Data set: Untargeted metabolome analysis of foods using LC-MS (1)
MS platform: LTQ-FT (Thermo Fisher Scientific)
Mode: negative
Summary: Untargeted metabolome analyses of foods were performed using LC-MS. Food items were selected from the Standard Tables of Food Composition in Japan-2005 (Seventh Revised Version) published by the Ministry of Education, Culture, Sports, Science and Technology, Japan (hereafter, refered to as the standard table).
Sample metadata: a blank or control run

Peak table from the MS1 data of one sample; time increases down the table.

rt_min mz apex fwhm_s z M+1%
32.13 690.540 1.4e3 25 - -
32.13 552.431 7.5e2 64 - -
32.13 424.951 6.1e2 15 - -
32.13 482.103 5.7e2 1287 - -
32.13 1104.842 5.4e2 12 - -
32.17 613.815 1.4e3 18 - -
32.17 424.957 7.5e2 25 - -
32.17 394.602 6.7e2 15 - -
32.28 690.554 1.2e3 18 - -
32.33 613.828 1.2e3 15 - -
32.38 690.510 1.4e3 23 - -
32.38 520.465 6.0e2 468 - -
32.38 460.348 5.4e2 26 - -
32.49 690.524 1.4e3 23 - -
32.49 789.145 1.2e3 34 - -
32.49 789.161 1.1e3 34 - -
32.55 613.779 1.5e3 12 - -
32.55 552.403 9.7e2 22 - -
32.55 424.929 7.0e2 25 - -
32.55 394.576 6.7e2 22 - -
32.65 424.951 9.3e2 11 - -
32.65 502.210 5.6e2 43 - -
32.69 690.530 1.5e3 15 - -
32.69 613.814 1.5e3 23 - -
32.69 789.174 1.2e3 52 - -
32.69 552.433 1.1e3 45 - -
32.69 1381.014 8.3e2 60 - -
32.69 1104.827 6.7e2 32 - -
32.69 460.358 6.7e2 94 - -
32.69 920.695 6.3e2 42 - -
32.69 517.346 5.6e2 502 - -
32.80 424.945 9.7e2 42 - -
32.80 394.592 8.8e2 32 - -
32.87 690.545 1.4e3 35 - -
32.87 424.957 6.6e2 26 - -
32.87 460.366 5.6e2 51 - -
33.05 613.768 1.3e3 23 - -
33.09 394.595 8.4e2 13 - -
33.09 502.212 6.0e2 30 - -
33.09 460.361 5.9e2 38 - -
33.14 394.584 7.8e2 52 - -
33.20 394.601 7.1e2 39 - -
33.26 613.822 1.6e3 24 - -
33.37 789.160 1.1e3 24 - -
33.37 1104.808 5.6e2 35 - -
33.43 613.801 1.1e3 18 - -
33.43 424.938 8.6e2 55 - -
33.72 552.398 9.4e2 44 - -
33.72 394.574 8.3e2 35 - -
33.72 460.339 6.2e2 48 - -
33.72 502.181 6.0e2 49 - -
33.72 1104.772 5.4e2 45 - -
33.81 690.503 1.4e3 19 - -
33.81 552.407 8.9e2 44 - -
33.81 1380.945 8.0e2 31 - -
33.81 502.188 5.6e2 38 - -
33.87 690.536 1.4e3 35 - -
33.87 552.435 9.0e2 21 - -
33.91 613.775 1.3e3 31 - -
33.91 789.129 1.0e3 41 - -
33.91 920.647 6.0e2 28 - -
33.96 690.492 1.4e3 48 - -
33.96 424.925 8.2e2 25 - -
33.96 460.331 5.4e2 63 - -
34.13 613.785 1.4e3 25 - -
34.13 789.150 1.0e3 29 - -
34.13 394.582 6.9e2 30 - -
34.29 789.172 8.2e2 14 - -
34.29 424.942 6.8e2 36 - -
34.29 394.591 6.5e2 32 - -
34.35 613.796 1.5e3 22 - -
34.35 920.672 6.9e2 32 - -
34.35 460.349 5.4e2 38 - -
34.44 424.920 8.2e2 41 - -
34.50 613.815 1.6e3 19 - -
34.50 690.535 1.6e3 63 - -
34.50 552.433 1.1e3 21 - -
34.50 424.950 9.5e2 21 - -
34.60 690.503 1.5e3 9 - -
34.65 690.480 5.7e2 13 - -
34.77 460.353 5.6e2 28 - -
34.84 613.813 1.2e3 14 - -
34.89 502.190 5.4e2 60 - -
34.94 424.931 7.4e2 43 - -
35.06 552.445 9.6e2 27 - -
35.17 613.806 1.0e3 26 - -
35.17 613.813 8.4e2 21 - -
35.17 394.587 8.0e2 57 - -
35.17 394.599 5.7e2 34 - -
35.23 518.463 6.2e2 183 - -
35.28 613.791 1.4e3 23 - -
35.28 460.348 5.3e2 20 - -
35.34 690.515 1.5e3 20 - -
35.34 789.159 1.1e3 20 - -
35.34 920.678 7.2e2 48 - -
35.41 552.421 9.0e2 30 - -
35.41 1380.988 7.7e2 23 - -
35.44 424.946 6.8e2 20 - -
35.44 394.592 5.8e2 27 - -
35.55 613.782 1.6e3 38 - -
